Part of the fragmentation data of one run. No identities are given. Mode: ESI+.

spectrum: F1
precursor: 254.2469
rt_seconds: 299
mz_array: [254.245, 209.095, 231.022, 235.198, 239.160, 186.073]
intensity_array: [100, 23, 19, 19, 18, 5]

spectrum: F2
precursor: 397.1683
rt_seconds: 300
mz_array: [395.150, 137.065, 199.154, 298.204, 273.150, 179.069, 351.144, 297.157, 331.212, 315.263]
intensity_array: [100, 47, 23, 23, 18, 17, 17, 16, 15, 9]

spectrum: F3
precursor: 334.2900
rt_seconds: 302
mz_array: [291.261, 279.126, 133.100, 299.282, 316.277, 281.268, 279.153]
intensity_array: [100, 72, 64, 59, 57, 54, 41]

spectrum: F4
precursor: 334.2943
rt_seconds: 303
mz_array: [243.242, 269.874, 182.945, 173.130, 229.183, 249.076, 188.078, 299.156, 309.151, 316.284, 284.876, 332.136, 317.210, 183.096, 316.311]
intensity_array: [100, 85, 75, 72, 72, 68, 62, 54, 53, 53, 41, 29, 28, 26, 26]

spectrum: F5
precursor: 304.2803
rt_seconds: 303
mz_array: [268.263, 111.122, 269.263, 141.098, 286.281, 220.855, 196.008, 284.146, 238.253, 275.200, 267.207, 245.130, 250.252, 193.121]
intensity_array: [100, 92, 79, 66, 64, 54, 53, 48, 46, 46, 45, 32, 20, 12]

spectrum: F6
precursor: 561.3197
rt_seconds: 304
mz_array: [373.224, 177.111, 543.317, 133.084, 89.059, 117.088, 191.079, 102.070, 244.934, 310.958, 544.331, 178.115, 99.080, 213.121, 387.237, 219.123, 102.053, 227.132, 221.138, 283.170, 337.177, 479.234, 201.105, 478.060, 522.211, 315.180, 523.281, 417.224, 419.230, 189.122, 543.958, 402.240, 388.245, 353.220, 473.262, 383.210]
intensity_array: [100, 89, 69, 65, 62, 55, 39, 33, 31, 31, 28, 28, 27, 27, 27, 26, 24, 22, 22, 22, 22, 22, 21, 20, 20, 20, 20, 19, 19, 18, 18, 18, 17, 17, 16, 16]

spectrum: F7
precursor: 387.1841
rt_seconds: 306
mz_array: [119.048, 267.127, 113.059, 105.069, 268.269, 137.060, 249.110, 95.051, 131.067, 368.304, 243.051, 176.935, 364.881, 327.024, 177.087, 313.208, 179.105, 355.151, 268.121, 250.115, 295.225, 127.040, 179.068, 349.111, 305.104, 177.039, 272.782, 381.169]
intensity_array: [100, 64, 43, 42, 18, 11, 11, 11, 10, 10, 9, 9, 9, 9, 8, 8, 8, 8, 7, 7, 7, 7, 6, 6, 5, 4, 4, 4]

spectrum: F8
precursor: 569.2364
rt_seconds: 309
mz_array: [569.239, 177.120, 99.080, 117.092, 193.090, 565.321, 249.190, 133.084, 554.121, 87.046, 233.109, 180.070, 285.130, 411.140, 349.181, 175.093, 308.196, 175.134, 239.147, 185.129, 179.107, 327.204, 430.123, 451.136, 349.257, 514.040, 396.142, 567.281, 173.120, 351.211, 482.234, 395.214]
intensity_array: [100, 28, 25, 21, 17, 16, 16, 15, 14, 13, 12, 12, 12, 11, 11, 10, 10, 10, 10, 10, 9, 9, 9, 9, 9, 9, 8, 8, 7, 7, 7, 6]

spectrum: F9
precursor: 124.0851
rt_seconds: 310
mz_array: [124.084, 90.947, 108.060]
intensity_array: [100, 19, 18]

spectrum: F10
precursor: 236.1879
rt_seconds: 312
mz_array: [86.097, 173.092, 119.054, 163.041]
intensity_array: [100, 65, 53, 40]

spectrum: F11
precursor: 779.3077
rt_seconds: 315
mz_array: [779.297, 437.192, 407.140, 438.221, 177.093, 386.158, 438.187, 217.118, 695.003, 249.032, 393.125, 327.208, 555.195, 739.995, 313.190, 363.331, 309.184, 591.330, 367.237, 408.101, 553.070, 702.143, 329.269, 368.147, 395.158, 179.068, 417.057, 694.962, 374.152, 407.173, 363.212, 335.966, 690.905, 555.272, 583.239, 529.346]
intensity_array: [100, 60, 16, 11, 11, 10, 9, 8, 8, 8, 8, 8, 7, 7, 6, 6, 6, 6, 6, 6, 6, 5, 5, 5, 5, 5, 5, 5, 5, 5, 4, 4, 4, 4, 4, 4]

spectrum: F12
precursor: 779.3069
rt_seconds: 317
mz_array: [779.302, 437.194, 438.195, 693.982, 133.090, 307.982, 221.133, 176.129, 447.220, 357.148, 439.226, 355.283, 407.158, 385.165, 645.145, 304.236, 370.275, 444.027, 776.396, 395.213, 421.176, 683.322, 505.122, 263.088, 310.210, 515.132, 572.930, 675.960, 367.240, 504.172, 741.056, 376.175, 777.441, 434.958, 527.278, 320.382]
intensity_array: [100, 42, 18, 15, 14, 9, 7, 7, 7, 7, 6, 6, 6, 6, 6, 5, 5, 5, 5, 5, 5, 5, 4, 4, 4, 4, 4, 4, 4, 4, 4, 4, 4, 3, 3, 3]

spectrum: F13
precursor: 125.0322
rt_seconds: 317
mz_array: [84.963, 102.966, 125.031]
intensity_array: [100, 36, 16]

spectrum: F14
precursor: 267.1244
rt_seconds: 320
mz_array: [119.050, 267.128, 248.183, 165.160, 249.140, 133.091, 137.062, 211.199, 204.895, 250.176, 265.173, 165.041, 96.048]
intensity_array: [100, 56, 37, 35, 34, 33, 33, 31, 24, 23, 22, 22, 15]

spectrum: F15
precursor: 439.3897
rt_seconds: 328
mz_array: [320.296, 439.383, 120.103, 147.120, 134.941, 341.156, 321.298, 422.266, 377.985, 269.036, 123.047, 281.172, 313.119, 303.255, 437.443, 342.224, 352.020, 174.884, 437.154]
intensity_array: [100, 88, 13, 11, 10, 9, 8, 8, 8, 8, 8, 7, 7, 7, 5, 4, 4, 3, 3]

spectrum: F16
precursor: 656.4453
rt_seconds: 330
mz_array: [300.294, 282.285, 177.112, 301.291, 117.088, 221.140, 133.086, 252.268, 263.216, 233.178, 299.279, 610.327, 302.294, 145.086, 299.113, 431.014, 454.946, 103.071, 591.149, 571.093, 606.355, 595.200, 307.220, 379.171, 377.223, 129.090, 638.384, 239.161, 585.286, 251.193, 265.158, 386.240, 355.160, 449.098, 579.391, 283.284]
intensity_array: [100, 56, 31, 28, 27, 23, 16, 15, 14, 12, 11, 10, 10, 9, 9, 9, 9, 9, 9, 8, 8, 8, 8, 8, 7, 7, 7, 7, 7, 7, 7, 6, 6, 6, 6, 6]

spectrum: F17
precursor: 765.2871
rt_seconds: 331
mz_array: [765.284, 644.004, 732.259, 113.061, 133.084, 379.154, 411.225, 117.086, 531.201, 412.136, 533.209, 413.229, 225.109, 231.060, 407.219, 313.106, 295.114, 516.166, 353.144, 695.256, 477.135, 265.139, 303.092, 410.231, 519.293, 593.442, 358.063, 517.172, 393.165, 619.385, 417.142, 713.319, 234.069, 394.121, 408.289, 420.213]
intensity_array: [100, 8, 6, 6, 5, 5, 5, 5, 5, 4, 4, 4, 4, 4, 4, 3, 3, 3, 3, 3, 3, 3, 3, 3, 3, 3, 3, 3, 3, 3, 3, 2, 2, 2, 2, 2]

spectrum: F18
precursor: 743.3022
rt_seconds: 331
mz_array: [531.202, 313.105, 549.210, 532.200, 353.133, 355.118, 321.118, 177.091, 379.150, 137.062, 547.259, 179.072, 599.052, 489.182, 354.151, 99.083, 259.099, 407.161, 356.121, 307.106, 467.269, 533.218, 298.078, 309.106, 722.074, 245.146, 433.297, 262.055, 306.120, 327.231, 426.378, 532.245, 195.049, 267.106, 161.115, 431.254]
intensity_array: [100, 59, 57, 37, 26, 25, 19, 17, 14, 13, 13, 13, 12, 11, 11, 11, 11, 10, 10, 10, 10, 9, 9, 9, 9, 9, 9, 8, 8, 8, 8, 8, 8, 8, 7, 7]

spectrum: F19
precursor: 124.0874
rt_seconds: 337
mz_array: [124.085, 124.038, 123.079]
intensity_array: [100, 39, 17]

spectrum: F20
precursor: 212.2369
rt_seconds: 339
mz_array: [212.236, 212.369]
intensity_array: [100, 7]

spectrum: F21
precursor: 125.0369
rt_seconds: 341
mz_array: [84.960, 115.960, 115.880]
intensity_array: [100, 57, 27]

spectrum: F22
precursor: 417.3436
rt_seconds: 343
mz_array: [213.116, 276.124, 399.327, 156.075, 317.198, 371.237, 255.034, 415.260, 403.242, 381.091, 414.103, 410.053, 357.145, 414.219, 285.139]
intensity_array: [100, 93, 79, 76, 75, 73, 70, 70, 62, 35, 34, 32, 31, 28, 24]

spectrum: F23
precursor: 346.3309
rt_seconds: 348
mz_array: [346.327, 288.221, 310.312, 327.344, 132.065, 328.345, 311.319, 267.234, 137.103]
intensity_array: [100, 15, 13, 13, 12, 10, 8, 8, 6]

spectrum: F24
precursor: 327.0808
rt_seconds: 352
mz_array: [231.180, 325.154, 133.090, 189.108, 251.117, 325.013, 325.332, 165.043, 197.177, 286.283, 308.254, 228.090, 307.236, 325.228, 227.077, 305.037, 167.170]
intensity_array: [100, 83, 74, 74, 73, 64, 61, 59, 59, 59, 52, 50, 45, 41, 39, 32, 17]

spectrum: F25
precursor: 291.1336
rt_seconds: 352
mz_array: [291.137, 151.095, 106.067, 133.090, 114.136, 235.030, 275.205, 136.083, 202.099]
intensity_array: [100, 35, 31, 25, 22, 19, 19, 17, 5]

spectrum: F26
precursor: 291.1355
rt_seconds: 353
mz_array: [291.135, 89.060, 85.103, 211.137, 229.139, 277.041, 151.092, 272.190]
intensity_array: [100, 28, 21, 19, 11, 10, 8, 8]

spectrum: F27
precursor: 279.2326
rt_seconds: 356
mz_array: [279.229, 209.153, 159.117, 218.044, 107.083, 89.063, 125.037, 95.088, 261.221, 119.089, 123.110, 197.149, 261.044, 101.059, 210.156, 194.989, 177.128, 224.164, 137.132, 196.057]
intensity_array: [100, 20, 19, 16, 16, 15, 14, 11, 11, 11, 11, 11, 10, 10, 9, 8, 6, 6, 6, 6]

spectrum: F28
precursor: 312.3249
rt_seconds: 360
mz_array: [312.326, 135.046, 149.024, 310.324, 310.310, 243.042, 271.266, 173.130, 240.272, 96.086]
intensity_array: [100, 8, 5, 4, 4, 3, 2, 2, 2, 1]

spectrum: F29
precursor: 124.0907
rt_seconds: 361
mz_array: [97.098]
intensity_array: [100]

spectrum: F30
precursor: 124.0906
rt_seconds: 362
mz_array: [124.087, 124.202, 124.168]
intensity_array: [100, 3, 2]

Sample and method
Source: Homo sapiens
Instrument: maXis
Preparation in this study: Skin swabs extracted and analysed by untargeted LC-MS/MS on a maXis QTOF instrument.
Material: skin swab
Clinical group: psoriasis
Study: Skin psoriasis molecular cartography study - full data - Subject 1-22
